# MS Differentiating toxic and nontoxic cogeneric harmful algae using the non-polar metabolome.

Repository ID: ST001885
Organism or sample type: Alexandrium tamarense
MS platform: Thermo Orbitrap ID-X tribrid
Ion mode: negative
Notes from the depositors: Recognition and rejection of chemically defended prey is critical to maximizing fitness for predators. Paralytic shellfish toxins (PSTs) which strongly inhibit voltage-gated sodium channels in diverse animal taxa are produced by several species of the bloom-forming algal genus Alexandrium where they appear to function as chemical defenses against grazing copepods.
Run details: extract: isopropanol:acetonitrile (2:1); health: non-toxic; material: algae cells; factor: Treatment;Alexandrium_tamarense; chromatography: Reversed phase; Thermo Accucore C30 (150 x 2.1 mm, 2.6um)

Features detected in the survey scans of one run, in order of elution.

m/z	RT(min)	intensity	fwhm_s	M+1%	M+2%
722.465	2.41	7.7e4	3	-	-
730.466	2.42	1.6e5	3	-	-
871.590	2.42	1.2e5	4	-	-
1005.543	2.42	1.1e5	6	-	-
325.275	2.42	9.6e4	3	-	-
681.401	2.43	4.8e5	5	40	-
812.517	2.43	3.8e5	3	56	-
748.485	2.43	2.6e5	3	-	-
293.176	2.43	2.3e5	7	-	-
552.392	2.43	2.2e5	3	-	-
380.158	2.43	2.1e5	3	-	-
912.531	2.43	2.0e5	3	56	-
714.462	2.43	1.9e5	3	52	-
590.369	2.43	1.8e5	2	-	-
883.554	2.43	1.6e5	6	-	-
874.518	2.43	1.6e5	3	-	-
753.459	2.43	1.1e5	12	-	-
849.501	2.43	9.8e4	5	-	-
826.533	2.43	9.6e4	7	59	-
870.559	2.43	7.4e4	7	-	-
405.301	2.43	7.4e4	4	-	-
692.552	2.44	3.8e5	3	-	-
916.561	2.44	2.8e5	4	37	-
665.406	2.44	2.6e5	7	-	-
1017.544	2.44	2.3e5	4	50	-
867.559	2.44	1.7e5	6	48	-
618.364	2.44	1.7e5	3	-	-
883.590	2.44	1.6e5	4	-	-
884.594	2.44	1.6e5	3	-	-
899.585	2.44	1.6e5	4	-	-
756.481	2.44	1.4e5	3	-	-
947.501	2.44	1.4e5	5	-	-
430.270	2.44	1.2e5	3	-	-
893.583	2.44	1.2e5	12	-	-
645.437	2.44	1.1e5	2	-	-
473.005	2.44	1.0e5	28	-	-
1265.982	2.44	9.7e4	29	-	-
805.490	2.44	9.4e4	14	-	-
974.520	2.44	9.1e4	3	-	-
803.474	2.44	9.0e4	14	-	-
441.370	2.44	8.1e4	3	-	-
542.363	2.45	2.6e5	2	-	-
671.372	2.45	2.4e5	2	-	-
842.564	2.45	1.4e5	7	-	-
655.159	2.45	1.3e5	4	-	-
231.932	2.45	1.2e5	4	-	-
847.477	2.45	1.2e5	3	-	-
655.377	2.45	1.1e5	3	-	-
313.079	2.45	1.0e5	3	-	-
870.523	2.45	9.7e4	9	-	-
486.193	2.45	9.1e4	3	-	-
403.267	2.46	4.4e5	3	-	-
438.267	2.46	2.4e5	3	-	-
976.556	2.46	2.1e5	2	-	-
825.443	2.46	1.9e5	4	-	-
475.358	2.46	1.5e5	3	-	-
862.569	2.46	1.1e5	4	-	-
958.521	2.46	1.1e5	4	-	-
402.271	2.46	1.0e5	7	-	-
465.018	2.46	9.6e4	34	-	-
874.569	2.46	9.1e4	10	-	-
209.004	2.46	8.9e4	8	-	-
447.028	2.46	8.2e4	11	-	-
365.004	2.46	7.5e4	12	-	-
970.626	2.47	5.0e5	4	60	22
695.453	2.47	4.8e5	3	64	-
710.425	2.47	3.0e5	3	34	30
1861.096	2.47	1.4e5	6	-	-
291.008	2.47	1.3e5	8	-	-
449.270	2.47	1.1e5	2	-	-
358.994	2.47	1.1e5	12	-	-
885.570	2.47	1.1e5	5	37	-
241.011	2.47	9.9e4	28	-	-
728.458	2.47	8.0e4	3	-	-
509.422	2.47	7.9e4	11	-	-
417.017	2.47	7.8e4	10	-	-
903.526	2.48	3.6e5	4	38	-
405.268	2.48	2.4e5	4	-	-
441.203	2.48	1.7e5	3	-	-
892.580	2.48	1.6e5	16	-	-
391.001	2.48	1.1e5	23	-	-
703.443	2.48	9.9e4	6	-	-
300.992	2.48	8.8e4	8	-	-
583.038	2.48	8.5e4	29	-	-
244.986	2.48	8.1e4	13	-	-
755.405	2.48	7.9e4	4	-	-
709.407	2.48	7.8e4	3	-	-
841.580	2.49	4.4e5	5	53	-
842.422	2.49	3.8e5	4	45	-
930.574	2.49	2.2e5	4	79	-
755.471	2.49	1.6e5	3	-	-
623.142	2.49	1.5e5	4	57	-
910.569	2.49	1.5e5	3	71	-
929.542	2.49	1.4e5	6	81	-
969.574	2.49	1.0e5	6	54	-
419.032	2.49	9.5e4	29	-	-
483.009	2.49	9.0e4	33	-	-
613.395	2.49	8.6e4	6	-	-
254.987	2.49	8.2e4	12	-	-
353.004	2.49	8.0e4	23	-	-
320.998	2.49	7.7e4	9	-	-
848.553	2.50	4.4e5	6	48	16
683.416	2.50	3.2e5	7	50	-
952.545	2.50	2.5e5	4	144	-
1565.963	2.50	1.6e5	35	-	-
666.409	2.50	1.1e5	6	-	-
856.437	2.50	9.6e4	3	-	-
832.558	2.50	4.9e5	6	53	-
845.472	2.50	3.5e5	4	-	-
657.375	2.50	2.9e5	4	35	-
595.421	2.50	2.8e5	4	42	-
548.361	2.50	1.6e5	3	-	-
485.349	2.50	1.4e5	4	-	-
830.543	2.50	1.4e5	5	62	-
515.016	2.50	7.5e4	6	-	-
742.444	2.51	3.7e5	3	40	-
781.420	2.51	2.4e5	3	47	-
872.574	2.51	1.8e5	5	46	-
744.454	2.51	1.7e5	4	46	-
833.423	2.51	1.7e5	3	28	-
373.010	2.51	1.7e5	14	-	-
659.391	2.51	1.4e5	7	55	-
524.278	2.51	1.3e5	3	-	-
631.396	2.51	1.2e5	4	-	-
674.448	2.51	1.2e5	4	-	-
1860.093	2.51	1.1e5	6	-	-
469.030	2.51	1.0e5	7	-	-
796.501	2.51	1.0e5	3	-	-
1020.593	2.51	9.1e4	7	49	-
313.275	2.51	8.5e4	4	-	-
337.029	2.51	8.5e4	25	-	-
230.987	2.51	7.5e4	12	-	-
1862.098	2.51	7.4e4	9	-	-
962.637	2.52	4.0e5	3	59	21
667.421	2.52	2.0e5	7	41	-
404.268	2.52	1.4e5	3	-	-
995.192	2.52	1.2e5	3	-	-
487.020	2.52	1.1e5	12	-	-
481.427	2.52	1.0e5	4	-	-
513.381	2.52	1.0e5	4	-	-
423.007	2.52	9.2e4	13	-	-
912.561	2.52	8.4e4	4	-	-
368.999	2.52	8.2e4	12	-	-
180.989	2.52	7.6e4	7	-	-
826.569	2.52	7.6e4	4	-	-
772.454	2.53	5.0e5	4	50	-
898.605	2.53	3.2e5	3	59	-
327.290	2.53	2.8e5	3	-	-
299.099	2.53	2.5e5	12	-	-
641.315	2.53	2.4e5	4	-	-
815.508	2.53	2.0e5	3	65	-
555.329	2.53	1.9e5	3	-	-
308.998	2.53	1.3e5	7	-	-
581.329	2.53	1.2e5	3	-	-
273.017	2.53	1.1e5	9	-	-
311.259	2.53	1.1e5	6	-	-
1109.170	2.53	1.0e5	3	-	-
776.383	2.53	9.7e4	3	-	-
819.490	2.53	8.2e4	4	-	-
917.542	2.54	4.7e5	3	50	29
876.585	2.54	2.8e5	8	56	-
954.553	2.54	1.8e5	3	-	-
1137.586	2.54	1.8e5	4	71	-
961.582	2.54	1.7e5	4	73	-
488.266	2.54	1.7e5	4	35	-
1019.590	2.54	1.5e5	6	-	-
355.019	2.54	1.3e5	9	-	-
789.493	2.54	1.1e5	4	-	-
521.328	2.54	1.0e5	3	-	-
840.442	2.54	9.7e4	3	-	-
455.014	2.54	9.7e4	11	-	-
727.418	2.54	9.2e4	6	-	-
471.312	2.54	8.7e4	3	-	-
242.987	2.54	7.8e4	12	-	-
655.442	2.55	2.8e5	4	44	-
641.107	2.55	2.1e5	3	46	-
345.104	2.55	1.8e5	8	-	-
341.004	2.55	1.5e5	13	-	-
880.595	2.55	1.1e5	3	-	-
978.571	2.55	9.2e4	3	66	-
283.001	2.55	8.9e4	13	-	-
451.039	2.55	8.5e4	10	-	-
601.029	2.55	8.2e4	8	-	-
408.991	2.55	8.0e4	13	-	-
194.989	2.55	7.6e4	7	-	-
961.518	2.56	3.9e5	4	58	-
1029.569	2.56	3.2e5	4	77	34
499.365	2.56	2.6e5	5	26	-
323.013	2.56	1.4e5	14	-	-
1109.493	2.56	9.1e4	4	-	-
565.011	2.56	9.0e4	10	-	-
871.589	2.56	8.0e4	4	-	-
327.254	2.56	8.0e4	4	-	-
917.584	2.57	2.3e5	4	-	-
508.365	2.57	2.1e5	7	32	-
903.657	2.57	1.6e5	3	38	-
1623.924	2.57	1.5e5	3	132	59
613.385	2.57	1.4e5	4	-	-
684.451	2.58	3.0e5	3	44	-
685.433	2.58	2.3e5	5	37	-
